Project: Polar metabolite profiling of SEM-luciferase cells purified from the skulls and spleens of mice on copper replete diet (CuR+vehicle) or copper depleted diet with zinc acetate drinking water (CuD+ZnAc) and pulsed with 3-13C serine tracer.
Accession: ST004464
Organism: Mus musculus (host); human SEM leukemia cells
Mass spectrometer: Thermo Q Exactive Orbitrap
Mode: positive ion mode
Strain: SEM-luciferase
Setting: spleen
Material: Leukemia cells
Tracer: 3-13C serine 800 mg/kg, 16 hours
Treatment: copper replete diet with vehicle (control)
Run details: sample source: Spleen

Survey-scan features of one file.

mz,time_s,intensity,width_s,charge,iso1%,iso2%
73.901,816,1.6e5,9,-,-,-
419.060,816,1.6e5,69,-,-,-
425.118,816,1.5e5,10,-,-,-
322.088,816,1.3e5,12,-,-,-
156.028,816,1.3e5,17,-,-,-
138.018,816,1.2e5,13,-,-,-
259.106,816,1.1e5,12,-,-,-
268.037,816,1.1e5,12,-,-,-
659.791,816,1.0e5,10,-,-,-
407.033,816,1.0e5,14,-,-,-
665.431,816,9.0e4,61,-,-,-
240.046,817,3.8e5,12,-,-,-
362.013,817,2.2e5,13,-,-,-
222.036,817,1.6e5,15,-,-,-
166.049,817,1.5e5,16,-,-,-
286.046,818,1.2e6,12,-,-,-
212.053,818,1.1e6,13,1,10,-
258.053,818,9.8e5,13,1,14,-
687.078,818,3.2e5,12,-,-,-
385.053,818,2.9e5,15,-,-,-
498.142,818,2.7e5,12,-,-,-
857.240,818,2.0e5,13,-,-,-
710.474,818,1.8e5,10,-,-,-
339.087,818,1.4e5,10,-,-,-
381.995,818,1.1e5,16,-,-,-
410.155,818,9.8e4,8,-,-,-
234.144,818,9.2e4,9,-,-,-
489.332,818,8.9e4,41,-,-,-
150.054,818,8.7e4,33,-,-,-
468.153,819,1.1e6,9,1,20,-
779.761,819,3.7e5,25,-,-,-
443.279,819,3.0e5,119,-,-,-
119.085,819,2.2e5,10,-,-,-
857.441,819,2.1e5,33,-,-,-
555.113,819,1.4e5,12,-,-,-
734.949,819,1.4e5,23,-,-,-
152.033,819,1.3e5,20,-,-,-
617.914,819,1.1e5,23,-,-,-
752.483,819,1.0e5,82,-,-,-
477.339,819,9.8e4,26,-,-,-
174.039,819,9.3e4,10,-,-,-
415.251,819,9.0e4,106,-,-,-
476.167,820,1.2e5,9,-,-,-
177.101,821,2.6e5,73,-,-,-
370.149,821,8.9e4,82,-,-,-
191.102,823,2.3e5,21,-,-,-
147.106,823,1.7e5,13,-,-,-
112.075,823,1.4e5,36,-,-,-
147.118,823,1.3e5,19,-,-,-
160.075,824,1.3e6,71,1,12,-
388.003,824,2.0e5,20,-,-,-
147.118,824,1.5e5,19,-,-,-
659.714,824,1.4e5,16,-,-,-
714.777,825,7.2e5,42,-,-,-
779.669,825,4.6e5,17,-,-,-
779.579,825,4.2e5,35,-,-,-
857.642,825,2.4e5,7,-,-,-
857.542,825,2.2e5,13,-,-,-
399.123,825,1.5e5,20,-,-,-
621.535,825,1.0e5,23,-,-,-
137.116,825,8.8e4,16,-,-,-
129.102,826,4.1e5,19,-,-,-
659.869,826,1.8e5,13,-,-,-
952.499,826,1.2e5,14,-,-,-
621.661,826,1.1e5,27,-,-,-
118.081,826,1.0e5,15,-,-,-
84.080,827,8.1e5,19,-,-,-
715.027,827,2.9e5,20,-,-,-
148.109,827,1.9e5,19,-,-,-
659.946,827,1.0e5,27,-,-,-
136.099,827,9.8e4,15,-,-,-
257.228,827,9.3e4,70,-,-,-
715.194,828,1.3e5,11,-,-,-
952.608,828,1.3e5,20,-,-,-
857.942,828,1.3e5,9,-,-,-
358.184,828,1.3e5,14,-,-,-
714.694,830,9.0e5,35,-,-,-
714.610,830,7.9e5,28,-,-,-
714.860,830,7.8e5,18,-,-,-
191.076,830,3.5e5,21,-,-,-
714.360,830,2.7e5,19,-,-,-
779.943,830,2.2e5,6,-,-,-
659.791,830,2.1e5,13,-,-,-
154.123,830,2.0e5,21,-,-,-
714.443,831,5.3e5,33,2,81,-
169.094,831,3.0e5,19,-,-,-
715.111,831,2.3e5,11,-,-,-
952.720,831,1.6e5,26,-,-,-
117.113,831,1.4e5,81,-,-,-
779.488,832,4.9e5,14,-,-,-
857.743,832,1.4e5,11,-,-,-
779.215,833,1.5e5,18,-,-,-
779.397,834,3.7e5,16,-,-,-
779.305,836,2.1e5,33,-,-,-
660.022,837,1.1e5,14,-,-,-
714.526,838,5.5e5,42,-,-,-
779.852,839,2.4e5,26,-,-,-
119.085,839,1.9e5,15,-,-,-
349.024,840,9.0e4,27,-,-,-
366.048,841,3.8e5,19,1,15,-
